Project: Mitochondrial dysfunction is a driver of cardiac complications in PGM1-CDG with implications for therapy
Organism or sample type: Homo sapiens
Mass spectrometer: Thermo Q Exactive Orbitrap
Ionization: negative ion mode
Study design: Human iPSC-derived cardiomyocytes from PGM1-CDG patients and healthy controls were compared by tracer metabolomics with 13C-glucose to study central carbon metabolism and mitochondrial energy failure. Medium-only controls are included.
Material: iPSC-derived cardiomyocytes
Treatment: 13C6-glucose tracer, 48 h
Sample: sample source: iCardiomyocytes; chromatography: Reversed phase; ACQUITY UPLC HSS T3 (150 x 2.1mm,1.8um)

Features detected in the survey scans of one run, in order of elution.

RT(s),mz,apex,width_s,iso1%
786,103.004,2.0e6,26,-
786,89.049,7.7e5,64,-
787,112.986,5.3e6,11,-
787,242.140,6.5e5,82,-
787,99.006,6.4e5,151,-
787,130.944,1.2e7,5,-
788,117.019,1.4e7,3,-
788,186.077,5.8e5,139,-
789,87.009,9.1e6,14,-
789,119.035,4.7e6,19,-
790,130.944,1.1e7,2,-
792,130.944,1.1e7,3,-
792,155.002,7.1e6,14,-
793,274.166,7.3e5,64,-
793,112.986,8.4e6,6,-
794,120.029,5.2e6,5,-
796,112.986,1.1e7,3,-
796,130.944,1.1e7,9,-
796,121.033,3.2e6,14,-
797,119.026,1.0e7,14,-
797,120.029,5.7e6,3,-
797,118.023,5.3e6,17,5
797,147.030,2.7e6,17,-
797,73.030,1.4e6,50,-
797,261.072,1.1e6,19,17
798,116.929,1.7e7,3,-
798,120.029,5.5e6,5,-
798,186.974,6.3e5,183,-
799,243.081,1.4e6,12,11
799,150.056,9.1e5,270,-
802,199.022,5.3e5,24,-
804,133.014,8.8e6,12,-
804,115.040,5.6e6,21,-
805,87.009,7.9e6,4,-
805,99.009,1.1e6,71,-
806,155.002,6.9e6,32,-
806,247.057,1.2e6,16,15
807,87.009,8.4e6,15,-
808,112.986,1.1e7,6,-
808,119.035,4.5e6,6,-
808,154.087,3.8e6,65,8
808,108.996,1.4e6,134,-
809,115.040,7.8e6,5,-
809,141.056,9.8e5,6,-
810,133.014,1.7e7,6,-
811,212.035,1.1e6,6,-
811,196.013,5.0e5,15,-
813,115.040,1.0e7,3,-
813,191.020,1.2e6,19,-
813,112.986,1.3e7,6,2
813,212.911,9.5e5,32,-
814,232.010,1.5e6,17,8
815,421.064,1.0e6,12,-
816,236.023,1.0e6,12,16
816,147.030,1.3e7,9,-
816,210.028,7.8e6,15,6
816,96.970,4.9e6,25,-
816,192.018,4.9e5,14,-
817,117.019,1.1e7,3,-
817,78.959,1.5e6,19,-
817,215.184,6.0e5,163,-
817,115.040,1.4e7,3,-
817,112.986,1.3e7,7,-
819,190.054,1.0e6,13,-
819,130.944,1.0e7,51,-
819,115.004,3.5e6,7,-
819,258.207,5.6e5,63,-
820,115.040,1.6e7,2,-
820,136.024,4.2e6,2,-
820,145.087,2.7e6,40,-
820,137.028,1.6e6,2,-
820,134.018,7.1e6,3,-
821,203.050,1.1e6,12,-
822,116.929,1.6e7,11,-
822,134.018,1.6e7,2,7
822,228.197,5.2e5,64,-
823,115.004,6.9e6,3,-
823,131.035,2.7e6,25,-
826,115.004,9.1e6,3,-
826,129.019,5.3e6,10,-
827,71.014,4.9e5,9,-
828,212.075,1.2e7,143,-
828,143.071,1.6e6,95,8
828,133.017,1.4e6,9,-
829,129.019,7.4e6,4,-
829,118.014,2.7e6,7,-
830,217.024,4.7e5,13,-
830,115.004,1.3e7,5,-
830,176.047,4.7e6,2,-
830,117.010,4.0e6,15,-
830,116.007,2.4e6,16,-
830,119.017,1.1e6,15,-
830,71.014,7.1e5,7,-
830,137.025,6.7e5,13,-
831,178.054,2.0e6,2,-
831,215.017,1.6e6,15,-
831,179.035,4.8e5,21,-
832,161.046,3.3e6,12,11
832,163.052,2.6e6,12,10
832,165.059,1.9e6,11,-
832,234.946,5.4e5,9,-
832,176.047,1.5e7,2,-
832,177.051,6.2e6,3,-
832,149.037,2.1e6,13,-
834,149.034,5.7e5,22,-
834,115.004,1.3e7,9,-
834,116.929,1.2e7,10,-
834,130.023,5.2e5,17,-
835,179.057,8.7e6,3,-
835,150.040,8.8e5,11,-
835,232.939,2.1e6,17,19
835,151.043,6.8e5,13,-
835,229.033,5.1e5,17,-
836,212.075,1.2e7,15,-
836,129.019,9.6e6,8,-
836,163.025,8.3e5,41,-
836,71.014,7.3e5,2,-
836,246.955,6.9e5,19,-
837,119.035,4.7e6,8,-
837,135.019,1.6e6,10,-
837,174.037,1.5e6,4,-
838,71.014,7.1e5,9,-
839,174.035,5.9e5,7,-
839,174.037,1.8e6,9,-
840,176.051,8.0e5,9,-
840,176.043,1.2e6,5,-
840,278.982,6.6e5,5,28
840,259.053,5.3e5,18,-
841,571.068,5.1e6,18,24
841,566.052,6.5e5,17,-
841,198.029,5.3e5,15,-
842,119.035,4.4e6,7,-
842,275.972,3.3e6,5,10
842,156.030,1.1e6,15,-
842,574.078,7.2e5,18,-
842,130.051,1.2e7,7,-
842,132.058,7.8e6,6,-
842,131.054,3.7e6,15,-
842,114.020,3.3e6,16,-
842,576.085,3.1e6,18,31
842,133.061,2.9e6,15,-
842,570.065,2.7e6,18,-
842,134.064,1.6e6,7,-
842,276.976,1.3e6,14,-
842,258.050,1.3e6,17,-
842,568.058,8.7e5,18,-
842,90.047,7.9e5,13,-
842,569.062,7.7e5,17,-
843,273.966,5.3e6,15,20
843,565.048,2.7e6,18,-
843,256.044,1.8e6,17,25
843,277.979,1.1e6,6,-
843,117.030,5.6e5,15,-
843,274.966,5.4e5,12,-
843,89.044,5.1e5,15,-
843,91.050,4.9e5,12,-
843,180.061,1.2e7,16,-
843,134.018,9.6e6,3,-
843,115.004,6.2e6,2,-
843,190.063,3.2e6,4,-
843,88.040,1.9e6,15,-
843,575.082,1.2e6,17,-
843,175.038,1.1e6,15,-
843,116.026,8.2e5,14,-
843,135.068,8.2e5,15,-
843,114.047,6.7e5,16,-
844,578.092,8.1e5,17,-
844,158.037,7.6e5,15,-
844,174.044,1.0e6,11,-
844,196.023,6.6e5,17,-
845,202.108,4.7e6,7,-
845,112.040,1.2e6,16,-
846,116.929,1.0e7,3,-
846,611.091,3.5e6,19,-
846,609.085,6.4e5,18,-
847,145.014,1.5e7,5,-
847,612.094,8.1e6,19,33
847,188.056,7.3e6,6,21
847,614.101,5.7e6,19,-
847,617.111,5.0e6,19,43
847,606.074,4.1e6,19,20
847,619.118,4.0e6,19,31
847,616.108,1.6e6,19,-
847,610.088,7.7e5,18,-
847,176.052,8.5e5,10,-
848,141.017,1.4e7,6,-
848,116.929,1.2e7,3,-
848,202.108,6.1e6,3,-
848,190.063,5.0e6,13,-
848,192.070,2.6e6,14,-
848,193.073,1.0e6,14,-
848,194.076,5.7e5,16,-
848,147.020,5.2e5,4,-
848,134.895,4.8e5,15,-
848,191.066,1.7e6,15,-
849,615.105,1.4e6,20,-
850,188.056,8.6e6,5,-
850,119.035,5.2e6,75,-
851,202.108,7.5e6,3,-
851,174.045,1.1e6,6,-
851,116.043,4.1e6,24,-
852,101.024,1.4e7,7,-
852,103.031,5.1e5,3,-
853,116.929,1.2e7,5,-
855,141.017,1.6e7,6,-
855,197.043,2.6e6,25,-
855,103.031,7.8e5,3,-
855,176.039,6.1e5,11,-
856,149.028,2.7e6,5,-
857,148.024,3.2e6,6,-
858,147.021,7.7e6,14,-
858,149.028,3.1e6,9,-
858,145.011,6.3e5,9,-
858,104.035,5.8e5,13,-
859,148.024,3.0e6,9,-
859,200.950,1.6e6,24,-
859,118.999,1.4e6,28,-
859,150.031,1.4e6,14,-
859,147.019,9.7e5,17,-
859,254.103,7.2e5,19,15
859,149.009,1.2e6,25,-
859,283.043,5.6e5,15,-
861,244.939,4.4e6,25,-
861,245.939,5.1e5,25,-
861,130.087,5.6e5,43,-
862,313.017,9.5e5,10,16
862,227.017,8.1e5,19,-
862,136.077,6.4e5,151,-
862,166.996,6.8e6,17,7
862,221.077,1.6e6,13,27
862,223.084,1.0e6,13,-
862,198.077,5.1e5,17,-
863,248.999,6.3e5,16,-
863,145.017,5.0e5,8,-
865,129.056,2.6e6,37,6
865,168.981,1.1e6,24,-
865,189.077,6.1e5,35,-
865,116.929,1.4e7,3,-
865,143.035,9.5e5,19,-
867,172.958,1.8e6,26,-
869,116.929,1.7e7,8,-
870,243.051,6.7e5,16,-
870,96.960,9.4e6,4,-
871,117.010,1.1e6,16,-
872,118.014,7.0e5,16,-
872,116.007,7.8e5,17,-
873,133.014,1.5e7,5,-
873,197.007,4.9e5,19,-
874,115.004,6.5e6,12,-
874,159.030,2.3e6,19,-
875,116.929,1.6e7,14,-
875,173.009,1.1e6,21,-
875,341.017,6.6e5,10,-
876,200.859,7.0e5,33,-
876,71.014,4.9e5,33,-
877,133.014,1.4e7,3,-
877,212.075,1.3e7,210,-
877,130.944,9.8e6,3,-
877,116.929,1.5e7,3,-
878,145.051,2.4e6,43,6
880,133.014,1.3e7,5,-
880,201.077,6.5e5,27,-
883,171.066,1.2e6,40,-
883,96.962,5.2e5,5,-
883,131.071,1.4e6,43,7
884,194.927,1.3e7,10,-
884,196.885,2.7e6,20,-
884,118.942,6.7e5,25,-
884,332.189,5.5e5,25,16
884,133.014,1.1e7,13,-
884,216.909,3.3e6,20,-
884,259.839,2.4e6,9,-
884,116.983,1.6e6,26,-
884,97.959,5.4e5,11,-
885,196.923,1.1e6,10,-
885,174.937,5.0e5,14,-
885,314.876,4.7e5,13,-
886,178.963,9.9e5,22,-
887,155.071,6.7e6,14,-
887,141.056,1.5e6,37,-
887,200.945,5.0e5,30,-
888,282.952,4.9e5,12,-
890,173.082,6.4e6,26,-
890,184.986,1.5e6,17,-
890,160.044,1.2e6,17,-
890,285.963,1.0e6,12,-
890,187.061,5.4e5,45,-
891,187.996,3.1e6,15,-
892,88.988,6.3e6,23,-
892,109.066,6.4e5,28,-
893,205.035,2.8e6,21,8
894,153.056,4.9e6,24,8
894,188.913,4.7e5,17,-
895,113.061,1.3e6,33,-
895,172.001,1.3e6,12,-
895,284.111,6.8e5,22,-
895,302.033,5.9e5,21,-
896,103.040,4.6e6,9,-
897,133.014,9.9e6,5,-
897,214.181,5.1e6,66,-
897,156.067,1.1e6,36,9
898,159.066,1.2e6,85,8
899,215.184,6.6e5,64,-
900,116.929,1.6e7,4,-
901,226.145,1.6e6,97,13
901,402.994,6.6e5,17,-
902,127.076,4.8e6,66,-
902,280.158,2.1e6,26,12
903,130.944,1.1e7,13,-
903,155.071,8.3e6,32,8
903,173.082,7.1e6,18,8
903,111.082,4.5e6,40,-
903,147.030,3.1e6,41,-
905,200.129,1.5e6,61,-
906,129.092,8.8e5,35,-
906,177.040,5.5e5,29,-
908,99.006,7.3e5,58,-
908,260.150,5.8e5,98,-
908,186.974,5.7e5,40,-
909,155.002,6.0e6,75,-
909,96.970,3.0e6,149,-
909,113.022,1.5e6,63,-
909,127.001,1.5e6,72,-
909,97.030,4.9e5,21,-
910,133.014,8.6e6,2,-
910,185.009,3.4e6,19,-
910,178.973,5.3e5,59,-
910,94.981,2.4e6,59,-
910,181.009,4.9e5,48,-
911,172.958,2.2e6,40,-
912,133.014,8.2e6,10,-
912,145.087,7.9e6,8,-
913,280.158,1.1e6,8,-
915,145.087,1.4e7,5,-
916,130.944,1.2e7,5,-
916,135.021,7.6e5,20,-
918,145.087,1.5e7,11,-
919,223.020,1.5e6,62,-
919,227.090,5.8e5,30,-
919,116.929,1.6e7,3,-
922,130.944,1.2e7,6,-
922,175.098,8.0e6,34,9
922,155.002,5.9e6,4,-
922,116.921,3.2e6,19,-
922,108.996,1.2e6,65,-
922,161.082,7.9e5,36,-
922,103.040,5.3e6,122,-
922,119.035,4.5e6,3,-
924,130.944,1.2e7,8,-
925,165.019,5.4e5,17,-
926,143.035,8.0e6,5,-
927,352.157,7.1e5,40,-
931,145.087,1.7e7,21,8
931,130.944,1.1e7,8,-
932,116.929,1.5e7,3,-
933,175.016,1.0e6,6,-
936,143.035,1.1e7,10,-
936,173.009,6.8e6,8,11
936,345.008,1.1e6,29,-
936,177.023,6.1e5,15,-
936,176.019,6.0e5,15,-
936,135.021,4.8e5,8,-
937,210.150,7.4e5,77,-
937,173.009,7.0e6,6,10
937,119.035,4.7e6,6,-
937,129.019,2.4e6,21,-
938,143.035,1.3e7,8,-
938,130.944,1.1e7,6,-
939,155.002,4.9e6,29,-
939,200.093,3.6e6,26,10
939,193.026,1.3e6,4,-
940,208.134,2.7e6,105,14
940,144.038,8.6e5,24,-
941,99.045,3.3e6,27,-
941,85.030,7.7e5,121,-
942,186.114,1.4e6,33,11
942,191.020,4.6e6,5,-
942,195.033,1.3e6,5,-
944,119.035,4.5e6,9,-
944,173.009,4.0e6,8,-
944,426.022,3.3e6,21,12
944,431.039,2.6e6,19,-
947,196.036,1.8e6,5,-
947,338.988,5.3e5,29,-
947,191.020,1.2e7,5,-
947,194.030,3.4e6,5,-
947,432.042,5.7e5,19,-
948,193.026,9.2e6,5,-
949,130.944,1.1e7,2,-
949,155.071,6.8e6,25,-
951,130.944,1.2e7,9,-
951,99.082,6.8e5,65,-
951,119.035,4.2e6,8,-
954,196.036,8.0e6,6,-
956,119.035,4.1e6,2,-
956,115.022,5.5e5,19,-
957,113.016,1.2e6,19,-
957,112.012,1.1e6,19,-
958,116.929,1.6e7,7,-
958,196.036,1.0e7,3,2
